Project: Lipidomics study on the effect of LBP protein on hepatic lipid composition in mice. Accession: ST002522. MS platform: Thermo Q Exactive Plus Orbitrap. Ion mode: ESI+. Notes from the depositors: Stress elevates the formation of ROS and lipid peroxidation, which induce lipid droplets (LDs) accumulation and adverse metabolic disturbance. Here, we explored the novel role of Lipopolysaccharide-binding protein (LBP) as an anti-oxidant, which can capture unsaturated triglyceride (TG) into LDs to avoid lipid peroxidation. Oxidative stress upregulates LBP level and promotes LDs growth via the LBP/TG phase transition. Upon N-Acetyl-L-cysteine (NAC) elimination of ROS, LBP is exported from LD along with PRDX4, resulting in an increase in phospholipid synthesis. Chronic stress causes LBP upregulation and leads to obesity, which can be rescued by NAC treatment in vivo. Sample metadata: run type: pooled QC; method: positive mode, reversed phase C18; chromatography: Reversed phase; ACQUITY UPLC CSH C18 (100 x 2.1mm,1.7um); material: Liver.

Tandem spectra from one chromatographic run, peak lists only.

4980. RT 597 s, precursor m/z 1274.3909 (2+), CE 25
858.591 54
857.590 464
856.586 999
798.516 264
797.513 625
674.523 315
673.520 828
651.538 85
146.982 167
86.097 183

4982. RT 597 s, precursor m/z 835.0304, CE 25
184.074 999
125.001 28
86.097 53

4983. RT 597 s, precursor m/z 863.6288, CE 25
863.632 62
186.079 123
185.078 237
184.074 999
125.001 35
87.101 14
86.097 67

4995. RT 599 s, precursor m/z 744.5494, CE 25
603.529 22
184.074 999
125.001 17
86.097 37

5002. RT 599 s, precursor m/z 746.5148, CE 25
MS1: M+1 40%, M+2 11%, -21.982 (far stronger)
703.471 302
605.493 156
463.225 67
279.270 43
186.079 58
185.078 168
184.074 999
164.009 161
120.967 91
86.097 42

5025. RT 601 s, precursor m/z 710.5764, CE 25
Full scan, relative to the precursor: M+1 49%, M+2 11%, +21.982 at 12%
474.914 710
437.366 999
324.281 779
322.305 745
141.070 883
100.900 652
82.974 702
78.072 598

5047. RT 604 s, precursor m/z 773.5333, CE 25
773.528 147
730.491 47
714.458 146
632.513 22
185.078 135
184.074 999
164.009 25
162.956 162
125.000 22
86.097 92

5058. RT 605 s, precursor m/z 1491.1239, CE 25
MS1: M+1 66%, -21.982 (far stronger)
757.558 265
756.554 999
698.485 106
697.481 440
574.491 85
573.488 413
551.506 184
184.074 174
146.982 463
86.097 178

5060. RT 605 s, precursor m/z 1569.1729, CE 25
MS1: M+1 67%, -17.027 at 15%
1569.163 18
835.607 22
834.604 89
735.576 19
734.573 85
198.090 23
185.077 24
184.074 999
146.982 18
86.097 49

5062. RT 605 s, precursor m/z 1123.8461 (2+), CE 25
1490.125 61
757.558 241
756.554 999
698.485 83
697.481 423
574.491 60
573.487 312
551.506 133
146.982 297
86.097 108

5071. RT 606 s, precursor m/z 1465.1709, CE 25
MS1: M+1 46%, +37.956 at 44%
1465.176 33
917.639 18
734.572 88
731.610 50
198.090 13
184.074 999
125.001 12
104.108 14
86.097 29

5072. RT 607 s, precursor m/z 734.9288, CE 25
184.074 999
125.001 18
86.097 35

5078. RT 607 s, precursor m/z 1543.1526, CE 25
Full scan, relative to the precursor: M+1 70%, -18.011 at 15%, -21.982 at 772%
783.574 231
782.570 999
724.500 89
723.496 452
600.507 89
599.503 497
577.521 164
184.074 425
146.982 420
86.097 188

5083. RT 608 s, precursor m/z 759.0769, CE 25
184.074 999
146.982 12
125.001 22
86.097 46

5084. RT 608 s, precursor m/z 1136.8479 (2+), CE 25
782.570 573
757.559 265
756.555 999
723.495 218
697.480 405
599.504 211
573.488 263
184.073 267
146.982 431
86.097 186

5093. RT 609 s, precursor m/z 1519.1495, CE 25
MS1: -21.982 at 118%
783.572 35
782.568 47
760.589 98
758.571 96
504.347 50
478.331 45
198.090 59
184.074 999
146.982 44
86.097 76

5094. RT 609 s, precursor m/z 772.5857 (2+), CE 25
783.572 78
782.568 76
772.592 107
723.498 42
599.504 48
504.347 73
196.074 95
184.074 999
146.982 61
86.097 55

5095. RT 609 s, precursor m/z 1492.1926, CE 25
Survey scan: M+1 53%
1492.189 16
761.591 28
760.588 70
732.613 13
731.609 39
185.077 31
184.074 999
125.000 18
104.108 16
86.097 33

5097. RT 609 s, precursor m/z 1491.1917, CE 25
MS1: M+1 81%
1491.190 28
943.654 14
761.592 15
760.588 112
731.609 49
198.090 12
184.074 999
125.000 14
104.108 14
86.097 28

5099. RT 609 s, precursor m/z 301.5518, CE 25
301.555 999
176.727 372
115.678 376
110.930 389

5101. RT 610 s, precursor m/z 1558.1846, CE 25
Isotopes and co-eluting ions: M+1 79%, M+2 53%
1558.178 53
798.603 106
760.589 112
739.471 30
504.347 21
198.090 38
184.074 999
162.956 18
104.108 20
86.097 61

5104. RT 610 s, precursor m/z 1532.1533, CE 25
1151.863 107
782.568 349
760.588 162
723.497 127
599.505 144
504.347 404
478.332 176
198.090 246
184.074 999
86.097 220

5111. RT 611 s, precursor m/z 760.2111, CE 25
290.894 47
245.871 43
192.961 53
184.074 999
100.896 44

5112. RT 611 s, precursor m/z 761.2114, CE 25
184.074 999
125.001 26
86.097 47

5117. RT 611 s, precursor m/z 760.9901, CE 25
184.074 999
125.001 24
86.097 44

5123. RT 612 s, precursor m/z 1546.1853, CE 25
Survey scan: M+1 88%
1546.184 40
786.604 102
784.580 13
760.589 104
198.090 20
185.077 16
184.074 999
125.001 14
86.097 37

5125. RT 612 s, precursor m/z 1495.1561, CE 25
1495.151 28
761.591 32
760.588 94
735.576 26
734.572 95
198.090 19
185.077 32
184.074 999
125.001 16
86.097 38

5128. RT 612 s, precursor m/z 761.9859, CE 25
185.078 135
184.074 999
125.001 24
86.097 41

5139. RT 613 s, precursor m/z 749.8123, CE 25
725.794 151
386.276 186
385.275 156
311.238 310
184.074 999
156.920 126
116.935 146
76.910 139

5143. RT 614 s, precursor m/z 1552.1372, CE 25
760.588 273
184.074 999
125.001 13
86.097 22

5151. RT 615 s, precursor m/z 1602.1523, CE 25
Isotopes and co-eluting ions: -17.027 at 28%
810.604 259
184.074 999
125.001 14
86.097 25

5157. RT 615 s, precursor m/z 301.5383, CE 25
168.957 866
159.011 757
103.494 999
98.269 810
92.946 693
80.580 754

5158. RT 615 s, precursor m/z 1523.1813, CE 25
762.594 81
761.591 131
760.588 70
651.537 17
198.090 17
186.078 31
185.077 132
184.074 999
125.000 18
86.097 42

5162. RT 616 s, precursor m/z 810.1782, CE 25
301.549 164
275.474 46
184.074 999
145.020 38
144.720 38
89.727 43
87.737 47
84.232 40

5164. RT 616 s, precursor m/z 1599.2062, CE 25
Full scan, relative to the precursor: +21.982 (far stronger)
812.610 26
811.607 43
810.603 23
788.610 25
787.607 43
786.603 25
186.078 25
185.077 121
184.074 999
86.097 48

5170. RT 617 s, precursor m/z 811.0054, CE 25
184.074 999
125.000 27
86.097 49

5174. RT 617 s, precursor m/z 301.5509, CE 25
209.160 960
166.907 999
89.013 990

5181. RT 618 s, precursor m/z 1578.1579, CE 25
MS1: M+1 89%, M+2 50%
810.603 25
786.603 241
184.074 999
125.000 14
86.097 25

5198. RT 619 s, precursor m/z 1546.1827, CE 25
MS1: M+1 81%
1546.183 44
786.604 105
760.588 102
198.090 18
185.077 18
184.074 999
125.001 14
86.097 34

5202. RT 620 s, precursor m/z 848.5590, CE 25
789.487 90
665.491 12
184.074 999
162.956 57
125.001 26
86.097 75

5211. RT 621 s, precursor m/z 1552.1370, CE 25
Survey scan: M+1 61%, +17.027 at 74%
810.601 24
783.566 15
782.571 18
761.594 12
760.588 182
185.077 32
184.074 999
146.982 17
125.001 13
86.097 33

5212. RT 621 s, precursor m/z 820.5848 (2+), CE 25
832.588 90
808.586 99
679.564 140
649.519 98
625.520 68
194.059 268
185.078 98
184.074 999
146.982 80
86.097 75

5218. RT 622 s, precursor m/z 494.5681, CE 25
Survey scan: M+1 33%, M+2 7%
494.737 7
494.703 6
494.568 999
494.396 7

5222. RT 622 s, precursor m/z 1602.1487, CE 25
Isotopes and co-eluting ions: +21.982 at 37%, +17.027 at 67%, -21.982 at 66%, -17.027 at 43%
811.606 53
810.603 200
809.589 44
808.586 51
626.524 26
625.520 33
185.078 35
184.074 999
146.982 58
86.097 60

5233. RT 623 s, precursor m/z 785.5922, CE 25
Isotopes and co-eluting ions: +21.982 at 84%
785.590 65
186.079 14
185.078 140
184.074 999
146.983 12
125.001 31
86.097 50

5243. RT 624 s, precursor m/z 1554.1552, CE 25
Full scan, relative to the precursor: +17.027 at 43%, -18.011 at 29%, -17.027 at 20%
787.608 62
786.604 219
185.077 25
184.074 999
125.001 17
86.097 31

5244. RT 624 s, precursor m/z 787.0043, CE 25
184.074 999
125.001 22
86.097 42

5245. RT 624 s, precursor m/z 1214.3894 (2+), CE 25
833.587 180
832.587 417
809.589 426
808.587 999
773.512 213
749.512 444
649.520 308
625.520 505
146.982 419
86.097 265

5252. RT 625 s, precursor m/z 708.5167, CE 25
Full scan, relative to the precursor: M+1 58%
663.457 703
607.394 999
551.331 982
495.268 800
439.205 77

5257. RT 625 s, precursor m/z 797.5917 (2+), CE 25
808.583 196
786.605 113
749.511 120
628.541 695
625.519 113
502.332 166
342.310 135
341.307 141
184.074 999
170.058 178

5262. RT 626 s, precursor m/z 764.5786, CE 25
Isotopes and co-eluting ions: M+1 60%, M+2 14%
623.507 20
184.074 12
102.129 999

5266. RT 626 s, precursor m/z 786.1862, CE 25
604.211 94
251.759 78
184.074 999
178.966 91

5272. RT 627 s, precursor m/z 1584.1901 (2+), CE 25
1190.887 85
808.585 308
787.607 135
786.604 255
749.512 113
625.520 112
502.331 190
198.090 125
184.074 999
86.097 119

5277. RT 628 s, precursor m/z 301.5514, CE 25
301.549 999
238.340 358
171.572 324
119.675 334
98.556 358
80.666 371

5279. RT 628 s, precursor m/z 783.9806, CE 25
600.508 11
185.078 110
184.074 999
125.000 28
86.097 52

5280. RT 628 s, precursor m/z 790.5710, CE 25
605.553 51
187.082 59
186.079 341
185.078 380
184.074 999
125.001 39
87.101 25
86.097 74

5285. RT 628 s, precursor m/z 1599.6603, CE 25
813.623 54
812.619 54
787.607 56
786.604 57
502.331 37
198.090 38
185.077 68
184.074 999
125.001 17
86.097 55

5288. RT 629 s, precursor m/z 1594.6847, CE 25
808.585 999
800.621 33
749.512 477
625.519 625
603.537 150
198.090 60
184.074 140
146.982 346
89.840 34
86.097 175

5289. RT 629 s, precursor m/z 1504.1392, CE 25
786.604 301
184.074 999
125.000 12
86.097 22

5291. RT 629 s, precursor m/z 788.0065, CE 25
185.078 129
184.074 999
125.000 23
86.097 46

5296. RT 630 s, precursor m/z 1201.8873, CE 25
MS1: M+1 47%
809.589 192
808.585 999
750.515 93
749.512 525
626.523 117
625.520 692
603.537 166
184.074 44
146.982 463
86.097 194

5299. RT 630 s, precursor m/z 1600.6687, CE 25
1207.360 58
1206.858 81
813.623 53
787.608 59
506.363 70
502.331 155
198.090 108
185.077 106
184.074 999
86.097 121

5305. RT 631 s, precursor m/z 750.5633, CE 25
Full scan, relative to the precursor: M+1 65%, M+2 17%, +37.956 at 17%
387.292 22
186.078 13
185.078 34
184.074 141
88.113 999

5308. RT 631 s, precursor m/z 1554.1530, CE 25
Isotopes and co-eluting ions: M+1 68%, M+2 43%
809.589 11
808.585 12
786.604 262
184.074 999
146.982 10
125.001 12
86.097 28

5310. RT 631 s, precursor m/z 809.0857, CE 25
749.512 680
625.519 999
603.538 282
465.239 45
184.074 201
146.982 774
109.102 14
95.087 28
86.097 236
81.071 23

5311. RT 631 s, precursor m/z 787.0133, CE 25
184.074 999
125.001 25
86.097 51

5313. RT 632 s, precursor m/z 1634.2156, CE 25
1634.203 29
848.620 102
808.585 19
786.604 107
198.090 23
184.074 999
146.983 13
125.000 15
104.108 13
86.097 50

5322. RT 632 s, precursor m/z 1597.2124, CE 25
1597.204 20
812.623 36
811.607 46
810.603 41
787.607 43
786.604 78
198.090 19
185.078 54
184.074 999
86.097 41

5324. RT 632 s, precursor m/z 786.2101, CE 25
776.768 35
401.483 30
193.892 31
184.074 999
174.939 34
110.929 33

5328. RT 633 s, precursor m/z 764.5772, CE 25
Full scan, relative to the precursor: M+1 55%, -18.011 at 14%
623.507 134
387.291 13
186.079 22
185.078 21
184.074 85
102.129 999
95.087 11

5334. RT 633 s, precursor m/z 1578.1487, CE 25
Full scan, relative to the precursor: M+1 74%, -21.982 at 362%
810.603 228
809.589 148
808.587 141
750.516 59
749.513 59
626.524 61
625.520 71
184.074 999
146.982 82
86.097 50

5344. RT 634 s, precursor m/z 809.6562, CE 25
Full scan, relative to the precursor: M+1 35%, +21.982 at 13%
750.516 15
626.523 19
185.078 25
184.074 999
146.982 17
125.001 26
86.097 48

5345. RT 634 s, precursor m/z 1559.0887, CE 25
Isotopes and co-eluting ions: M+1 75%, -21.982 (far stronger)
791.542 265
790.538 999
748.500 79
747.497 340
650.523 189
649.519 844
627.538 153
184.074 237
164.009 401
120.967 144

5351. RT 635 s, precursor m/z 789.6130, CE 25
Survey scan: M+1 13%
789.615 96
187.082 28
187.019 10
186.079 255
185.078 355
184.074 999
125.001 29
87.101 16
86.097 51

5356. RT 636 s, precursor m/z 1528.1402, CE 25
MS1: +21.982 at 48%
761.591 48
760.588 203
185.078 30
184.074 999
125.000 15
86.097 28

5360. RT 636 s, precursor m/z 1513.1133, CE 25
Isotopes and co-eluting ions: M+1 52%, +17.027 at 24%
653.553 39
628.540 185
627.537 843
604.540 207
603.537 999
341.306 241
265.254 38
203.180 33
95.086 43
81.071 31

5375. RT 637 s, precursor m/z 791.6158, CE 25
748.500 151
650.523 487
649.519 31
628.540 64
606.557 31
185.077 123
184.074 999
164.009 201
120.967 106
86.097 45

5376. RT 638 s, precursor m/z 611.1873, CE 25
575.502 131
356.072 999
355.071 641
300.064 192
299.063 198
286.011 132
285.010 184
240.097 163
239.096 271
91.058 137

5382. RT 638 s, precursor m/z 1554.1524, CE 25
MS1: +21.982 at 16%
786.603 249
785.591 11
784.586 13
184.074 999
125.000 13
86.097 22

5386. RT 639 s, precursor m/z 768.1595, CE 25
733.825 40
627.538 999
553.587 49
341.307 274
228.248 64
207.037 37
193.794 41
163.117 37
110.920 36

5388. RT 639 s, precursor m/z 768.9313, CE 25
627.537 999
341.306 472
330.280 39
203.180 64
133.102 33
119.086 42
109.102 29
95.086 55
91.055 39
81.071 41

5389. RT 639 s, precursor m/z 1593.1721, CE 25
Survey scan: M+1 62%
825.622 53
824.620 189
185.077 29
184.074 999
125.000 20
86.097 33

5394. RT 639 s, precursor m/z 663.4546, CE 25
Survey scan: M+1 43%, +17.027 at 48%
663.457 125
607.393 440
551.411 13
551.330 737
495.267 999
439.205 179
383.141 23
342.309 20
341.306 19

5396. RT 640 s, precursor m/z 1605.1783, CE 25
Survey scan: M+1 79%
837.622 46
836.619 212
185.077 21
184.074 999
125.000 20
86.097 34

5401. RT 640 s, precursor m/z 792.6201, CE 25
749.502 132
651.532 815
650.522 41
629.544 54
186.078 79
185.077 214
184.074 999
164.009 161
120.967 86
86.097 44

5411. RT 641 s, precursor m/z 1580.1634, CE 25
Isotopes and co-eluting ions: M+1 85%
836.617 14
835.603 12
834.602 11
812.631 219
811.607 15
810.603 15
185.077 10
184.074 999
125.000 14
86.097 30

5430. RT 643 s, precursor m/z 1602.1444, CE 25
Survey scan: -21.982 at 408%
834.601 648
812.626 43
775.527 295
651.535 401
629.553 74
186.079 40
185.077 121
184.074 999
146.982 192
86.097 125

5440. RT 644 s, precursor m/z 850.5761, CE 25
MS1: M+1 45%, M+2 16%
850.574 612
791.501 999
667.509 96
629.551 75
577.516 17
355.070 14
184.074 340
162.956 703
87.942 34
86.097 257

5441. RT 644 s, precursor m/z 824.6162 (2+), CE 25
835.604 30
834.600 29
824.621 124
652.539 22
651.534 24
528.347 33
185.077 25
184.074 999
146.982 21
86.097 43

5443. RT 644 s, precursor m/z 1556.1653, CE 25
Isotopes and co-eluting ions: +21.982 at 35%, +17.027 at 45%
813.623 36
812.619 175
185.077 20
184.074 999
125.000 18
86.097 32

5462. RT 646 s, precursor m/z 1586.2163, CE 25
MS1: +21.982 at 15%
1586.214 45
834.604 11
813.622 12
812.620 109
774.604 102
198.090 15
185.077 24
184.074 999
125.001 15
86.097 38

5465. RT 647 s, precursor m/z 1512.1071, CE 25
767.542 400
766.539 353
724.500 119
723.497 111
627.537 819
626.523 193
625.520 195
603.537 999
341.306 212
164.009 341

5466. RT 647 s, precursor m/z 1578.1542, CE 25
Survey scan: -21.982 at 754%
834.601 999
833.596 37
810.603 47
775.527 426
651.535 544
629.552 94
185.078 46
184.074 950
146.982 234
86.097 140

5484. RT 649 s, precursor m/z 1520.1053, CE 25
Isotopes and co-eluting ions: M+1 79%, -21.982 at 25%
776.592 18
775.609 148
774.605 132
635.543 17
603.537 325
392.294 75
385.275 194
185.078 70
184.074 999
86.097 32

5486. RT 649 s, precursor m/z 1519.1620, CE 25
775.610 76
774.605 222
766.539 22
625.520 13
603.536 13
185.077 28
184.074 999
164.009 22
125.001 16
86.097 29

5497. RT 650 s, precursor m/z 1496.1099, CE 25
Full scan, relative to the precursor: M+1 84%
1188.762 80
1187.759 26
752.564 31
720.593 39
611.542 51
603.537 999
389.306 497
364.262 164
184.074 298
95.086 33

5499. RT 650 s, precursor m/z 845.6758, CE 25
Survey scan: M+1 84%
603.537 999
472.162 15
335.167 23
306.282 14
184.074 140
150.879 16
109.102 14
102.129 913
95.086 28
81.071 22

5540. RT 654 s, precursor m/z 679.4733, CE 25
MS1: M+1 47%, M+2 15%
679.476 999
494.409 75
367.195 74
262.021 90
184.074 74
144.890 89
129.903 67

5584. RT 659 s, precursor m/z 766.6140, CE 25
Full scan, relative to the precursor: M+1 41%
723.496 43
625.519 151
603.537 47
339.291 18
184.074 999
164.009 91
125.001 22
120.967 39
102.129 15
86.097 40

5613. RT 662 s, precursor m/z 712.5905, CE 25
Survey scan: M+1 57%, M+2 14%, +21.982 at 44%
551.502 787
184.074 999
144.874 710
95.086 888
